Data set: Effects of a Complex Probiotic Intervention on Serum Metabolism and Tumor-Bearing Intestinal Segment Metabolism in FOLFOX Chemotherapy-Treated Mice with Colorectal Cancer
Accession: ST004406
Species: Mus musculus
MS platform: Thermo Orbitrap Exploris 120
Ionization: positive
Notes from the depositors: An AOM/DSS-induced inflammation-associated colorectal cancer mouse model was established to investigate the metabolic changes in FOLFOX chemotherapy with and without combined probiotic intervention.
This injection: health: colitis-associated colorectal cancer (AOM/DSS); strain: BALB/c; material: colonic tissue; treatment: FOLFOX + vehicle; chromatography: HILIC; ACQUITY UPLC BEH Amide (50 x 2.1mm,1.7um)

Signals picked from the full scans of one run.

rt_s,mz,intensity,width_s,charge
4,74.096,1.5e7,9,-
7,83.060,2.0e6,9,-
15,684.202,2.9e6,2,1
16,628.194,2.5e7,2,1
16,680.479,2.3e7,3,-
16,554.175,2.3e7,2,1
16,708.511,2.2e7,3,1
16,74.096,1.5e7,9,-
16,429.372,1.2e7,2,1
16,736.542,8.5e6,2,-
16,371.101,7.4e6,2,1
16,446.399,6.1e6,2,-
16,610.183,5.5e6,2,1
16,463.130,3.6e6,2,-
16,582.207,3.2e6,2,1
16,445.120,2.7e6,2,1
16,480.157,2.7e6,2,-
16,508.188,2.0e6,2,-
16,408.293,7.3e6,2,1
16,564.535,3.5e6,3,-
16,340.230,2.7e6,3,-
16,646.613,2.4e6,2,-
16,648.628,2.0e6,2,-
16,566.550,1.5e6,2,-
17,538.519,2.0e7,3,-
17,530.347,1.9e7,3,-
17,502.316,9.5e6,2,1
17,520.508,6.1e6,2,-
17,352.321,5.4e6,4,1
17,393.286,4.4e6,2,-
17,354.336,4.3e6,2,-
17,421.317,3.3e6,2,-
17,282.279,2.4e6,2,-
17,418.176,2.2e6,2,-
17,399.394,2.1e6,2,-
17,336.326,2.0e6,2,-
17,397.379,1.7e6,2,-
17,414.321,1.6e6,3,-
18,460.269,2.4e7,3,1
18,415.211,1.2e7,3,1
18,296.258,1.2e7,2,1
18,884.543,1.1e7,3,1
18,432.238,9.3e6,2,1
18,272.258,5.1e6,2,-
18,280.263,4.8e6,3,1
18,860.543,3.7e6,2,-
18,385.274,3.7e6,3,-
18,294.242,3.7e6,4,1
18,341.316,3.6e6,2,1
18,279.216,3.4e6,2,-
18,502.373,2.5e6,2,-
18,277.201,2.3e6,2,-
18,862.557,2.1e6,2,-
18,294.227,1.6e6,3,-
18,338.253,1.5e6,3,-
18,354.285,1.4e6,4,-
18,352.269,1.4e6,3,-
18,384.274,1.3e6,3,-
18,146.117,9.5e6,2,-
18,838.558,8.1e6,3,1
18,836.543,7.1e6,3,1
18,180.102,5.5e6,2,-
18,265.201,3.7e6,2,-
18,814.558,2.4e6,2,1
18,812.543,2.3e6,2,1
18,339.289,2.1e6,3,-
18,546.400,1.9e6,4,-
18,340.269,1.8e6,4,-
18,259.201,1.5e6,2,-
19,159.055,9.7e6,5,1
19,251.185,9.5e6,2,1
19,228.196,7.9e6,3,1
19,219.076,6.3e6,7,1
19,309.227,5.4e6,3,-
19,132.102,3.9e6,3,-
19,788.544,3.5e6,2,1
19,543.383,3.3e6,2,-
19,164.074,3.1e6,2,-
19,326.253,2.5e6,7,-
19,337.273,2.3e6,3,-
19,435.394,2.1e6,3,-
19,384.295,2.0e6,3,-
19,176.070,1.6e6,2,-
19,245.074,1.5e6,3,-
19,357.311,1.4e6,3,-
20,189.065,1.5e8,3,1
20,203.081,5.2e7,2,-
20,237.123,2.0e7,2,1
20,221.092,1.8e7,2,-
20,74.096,1.7e7,5,-
20,172.063,1.1e7,3,-
20,237.169,1.1e7,3,-
20,161.071,8.7e6,3,1
20,295.211,7.0e6,2,-
20,316.223,4.6e6,2,-
20,171.055,3.2e6,3,-
20,273.167,3.1e6,3,-
20,300.289,2.6e6,3,-
20,282.227,2.5e6,5,1
20,281.149,2.4e6,2,-
20,246.069,2.3e6,3,-
20,312.238,2.1e6,3,-
20,251.102,1.9e6,3,-
20,114.066,1.8e6,13,-
20,356.265,1.7e6,4,-
20,188.058,1.6e6,2,-
20,186.149,1.4e6,2,-
20,136.062,1.3e6,5,-
20,259.151,5.3e6,3,-
20,207.076,4.2e6,3,-
20,172.133,3.3e6,4,1
22,191.081,9.5e7,3,1
22,189.123,5.1e6,3,1
22,281.196,3.3e6,4,1
22,174.055,1.8e6,7,-
22,247.165,1.6e6,3,-
22,223.154,6.3e6,3,1
22,245.136,3.4e6,3,1
22,268.212,1.4e6,4,-
23,325.248,6.1e6,3,-
23,104.070,6.0e6,3,-
23,212.164,1.8e6,3,1
23,370.306,1.7e6,3,1
24,173.071,4.2e7,3,1
24,358.368,7.4e6,3,1
24,205.061,4.2e6,3,1
24,233.149,4.1e6,3,1
24,267.180,2.8e6,3,-
24,175.086,2.3e6,3,1
24,313.249,1.7e6,3,-
24,189.148,1.4e6,3,-
24,330.336,1.3e7,3,1
24,253.118,7.9e6,3,1
24,766.559,7.2e6,3,1
24,370.277,6.5e6,3,1
24,204.065,4.5e6,5,1
24,295.129,4.4e6,2,1
24,162.055,3.0e6,3,1
24,134.081,2.5e6,2,-
24,237.087,2.3e6,3,-
24,792.575,2.3e6,3,1
24,577.519,2.1e6,3,-
24,372.293,1.8e6,3,-
24,794.589,1.7e6,3,-
24,339.227,1.7e6,3,-
24,771.514,1.6e6,3,1
24,615.455,1.5e6,2,2
24,311.233,1.5e6,3,-
24,250.071,1.4e6,2,-
25,90.055,5.4e6,3,-
25,344.261,4.7e6,3,1
25,209.138,3.7e6,3,-
25,231.120,2.0e6,3,-
25,192.159,1.9e6,2,-
26,274.273,4.0e8,3,1
26,348.134,2.6e6,3,-
26,233.092,2.3e6,7,-
26,681.494,1.5e6,2,-
26,318.300,5.1e6,3,-
27,700.572,2.1e6,2,1
27,231.087,1.8e6,3,-
28,195.122,2.1e7,3,1
28,217.104,1.0e7,2,1
28,240.180,1.0e7,4,1
28,233.078,2.7e6,2,-
28,175.107,2.6e6,3,-
28,212.149,2.0e6,2,-
28,395.108,1.7e6,5,-
28,123.055,1.1e8,3,-
28,74.096,1.9e7,5,-
28,146.060,4.6e6,5,1
28,127.080,4.1e6,3,-
28,191.102,3.5e6,5,1
28,151.096,3.2e6,3,-
28,83.060,2.5e6,23,-
28,173.078,2.5e6,5,-
28,134.081,1.8e6,3,-
29,363.082,2.0e7,3,1
29,239.149,7.8e6,3,1
29,161.092,7.4e6,4,1
29,279.097,6.1e6,3,1
29,284.206,3.8e6,3,1
29,120.065,2.9e6,3,-
29,256.175,2.7e6,3,1
29,261.131,1.9e6,2,-
30,131.118,1.4e6,3,-
30,300.289,9.9e6,3,1
30,282.279,5.8e6,3,1
30,300.202,2.6e6,3,-
30,283.175,2.3e6,3,-
31,227.175,6.3e6,3,1
31,298.274,1.7e6,3,1
31,380.279,1.6e6,3,1
31,375.214,1.4e6,4,1
32,344.228,2.5e6,3,1
32,398.290,2.0e6,5,1
32,187.108,1.6e6,3,-
32,250.956,1.4e6,5,-
33,388.254,1.8e6,3,1
34,147.076,5.4e6,3,1
34,244.263,2.8e6,3,1
34,111.055,1.4e6,9,-
34,74.096,1.9e7,5,-
34,177.087,4.3e6,3,-
34,426.321,1.5e6,2,-
34,432.280,1.4e6,3,1
35,790.573,4.5e7,2,1
35,818.604,3.0e7,2,1
35,854.568,2.7e7,3,1
35,858.599,1.7e7,2,1
35,816.589,1.2e7,3,1
35,860.613,7.9e6,2,1
35,298.096,5.5e6,3,-
35,882.599,4.8e6,3,-
35,878.568,4.5e6,2,-
35,864.646,3.6e6,3,-
35,880.582,2.9e6,3,-
36,834.598,9.5e7,3,1
36,766.573,7.1e7,3,1
36,794.604,6.4e7,3,1
36,832.583,5.7e7,3,1
36,792.588,3.2e7,3,1
36,830.568,2.7e7,3,1
36,774.542,1.6e7,3,1
36,838.629,1.4e7,3,1
36,776.556,7.1e6,3,1
36,822.636,4.2e6,3,1
36,92.734,4.1e6,2,-
36,862.630,3.9e6,3,1
36,88.290,2.8e6,2,-
36,92.510,2.4e6,2,-
36,780.590,2.0e6,3,1
36,824.609,1.8e6,3,1
36,88.401,1.4e6,2,-
36,789.560,1.3e6,3,-
36,810.598,3.2e8,3,1
36,808.582,1.5e8,3,1
36,806.568,1.3e8,3,1
36,750.541,1.9e7,3,1
36,848.555,4.7e6,3,1
36,772.526,3.4e6,3,1
36,828.550,3.1e6,2,1
36,846.538,2.0e6,3,1
36,90.290,1.8e6,3,-
36,844.524,1.7e6,3,-
36,764.558,1.5e6,3,1
37,782.567,3.6e8,3,1
37,724.526,2.9e7,3,1
37,748.526,2.6e7,3,1
37,770.603,1.3e7,3,1
37,804.551,1.0e7,3,1
37,752.557,9.8e6,3,1
37,742.573,8.4e6,3,1
37,332.331,6.2e6,3,1
37,820.523,5.5e6,3,1
37,797.586,3.8e6,3,1
37,80.503,1.4e6,3,-
38,784.581,2.3e8,3,1
38,786.598,2.0e8,3,1
38,304.299,1.9e7,2,1
38,780.551,1.2e7,5,1
38,87.176,9.0e6,3,-
38,87.400,8.0e6,3,-
38,792.551,6.2e6,2,1
38,87.288,4.5e6,3,-
38,790.535,2.9e6,3,1
38,822.537,2.9e6,3,1
38,824.553,2.6e6,3,1
38,84.397,2.5e6,2,-
38,800.613,1.4e6,3,-
38,746.605,2.0e7,3,1
38,744.589,1.5e7,4,1
38,84.510,1.1e7,3,1
38,768.552,1.1e7,3,1
38,764.521,6.8e6,3,1
38,772.583,6.5e6,3,1
38,798.538,4.2e6,3,1
38,766.535,4.0e6,3,1
38,774.597,3.6e6,3,1
38,754.536,2.9e6,5,1
38,728.558,1.7e6,5,1
39,758.568,3.4e8,3,1
39,760.582,2.8e8,4,1
39,756.553,2.3e7,4,1
39,796.524,4.7e6,3,1
39,718.574,4.2e6,5,1
39,740.521,3.9e6,6,1
39,81.395,2.4e6,2,-
39,702.542,2.3e6,6,1
39,284.331,2.0e6,2,-
39,700.526,1.9e6,5,1
40,732.553,5.1e7,5,1
40,746.567,5.5e6,5,1
40,368.352,2.8e6,3,1
40,81.619,2.2e6,2,-
40,720.588,1.7e6,5,1
40,734.568,6.0e7,5,1
40,74.096,1.2e7,3,-
40,730.537,1.0e7,5,1
40,744.552,7.7e6,5,1
40,742.537,4.5e6,5,1
40,342.336,4.3e6,3,1
40,366.336,2.1e6,2,1
41,720.552,4.0e6,5,1
42,180.086,6.1e6,5,1
42,718.536,3.2e6,5,1
42,704.522,2.0e6,5,1
42,706.537,1.2e7,5,1
42,716.522,3.9e6,5,1
42,353.232,2.6e6,5,1
43,74.096,1.4e7,7,-
44,173.071,2.9e6,25,1
45,111.055,1.7e6,30,-
46,177.066,2.0e6,27,-
46,226.180,1.4e6,4,1
47,74.096,1.4e7,4,-
47,400.306,2.3e6,5,1
50,318.300,5.8e6,5,1
52,230.248,6.2e6,4,1
52,485.287,3.4e6,5,1
52,467.277,1.8e6,5,1
52,507.269,1.4e6,6,1
53,180.087,3.3e6,5,1
54,154.097,1.6e6,4,1
54,218.113,1.6e6,3,1
61,165.051,2.2e6,27,-
63,130.159,1.7e6,6,1
65,353.232,1.7e7,6,1
65,136.062,2.5e6,5,1
67,74.096,1.3e7,5,-
69,102.128,4.4e6,4,-
70,713.066,2.3e7,9,1
70,711.069,2.0e7,9,1
70,709.072,1.0e7,9,1
70,717.060,1.0e7,9,1
70,338.050,4.5e6,9,-
70,340.047,3.7e6,9,-
70,285.047,3.0e6,8,-
70,707.075,2.3e6,9,1
70,336.053,2.3e6,9,-
70,287.044,2.0e6,8,-
70,283.050,1.8e6,9,-
70,342.044,1.7e6,9,-
71,721.054,1.4e6,9,-
75,179.040,3.2e6,9,-
75,177.043,3.1e6,9,-
75,180.032,1.8e6,4,-
75,137.045,2.3e8,5,1
75,114.066,4.9e7,4,1
75,273.084,6.2e6,3,1
75,138.043,3.1e6,6,1
76,268.104,1.5e7,5,1
76,182.103,1.1e7,7,1
76,250.104,9.5e6,3,1
76,175.001,8.5e6,6,1
76,159.028,6.9e6,7,1
76,239.106,2.7e6,3,1
76,227.125,1.4e6,4,-
80,118.032,1.6e6,41,-
81,533.325,1.9e6,5,1
82,531.310,2.3e6,5,1
82,530.287,1.5e6,6,1
83,74.096,1.4e7,3,-
85,454.389,3.4e6,5,1
87,102.128,5.4e6,18,-
87,302.088,1.5e6,26,1
88,448.342,1.7e7,5,1
88,452.373,2.3e6,5,1
89,198.062,3.5e6,3,1
90,428.373,2.4e7,5,1
90,140.002,2.1e6,14,-
90,426.357,2.3e7,5,1
91,166.072,2.4e6,5,1
92,74.096,1.5e7,3,-
92,414.357,1.8e6,5,1
92,245.186,1.5e6,9,1
93,424.342,8.1e6,4,1
94,83.060,2.2e6,29,-
94,141.999,1.6e6,4,1
95,400.341,5.9e7,4,1
96,813.683,4.7e6,4,1
96,140.002,3.0e6,8,-
96,398.326,2.5e6,5,1
96,811.668,4.3e6,5,1
98,705.590,3.9e6,4,1
99,112.050,2.2e6,6,1
100,370.295,2.0e6,3,1
100,372.310,1.1e7,3,1
101,298.114,1.7e6,7,1
102,74.096,1.7e7,15,-
102,731.605,7.3e6,4,1
102,729.590,4.8e6,5,1
102,140.002,3.2e6,6,-
103,717.590,1.8e6,3,1
104,703.573,2.6e8,3,1
104,701.558,2.3e7,3,1
104,725.556,1.8e7,3,1
104,741.530,1.4e7,3,1
104,78.287,5.1e6,3,-
104,572.370,4.3e6,3,1
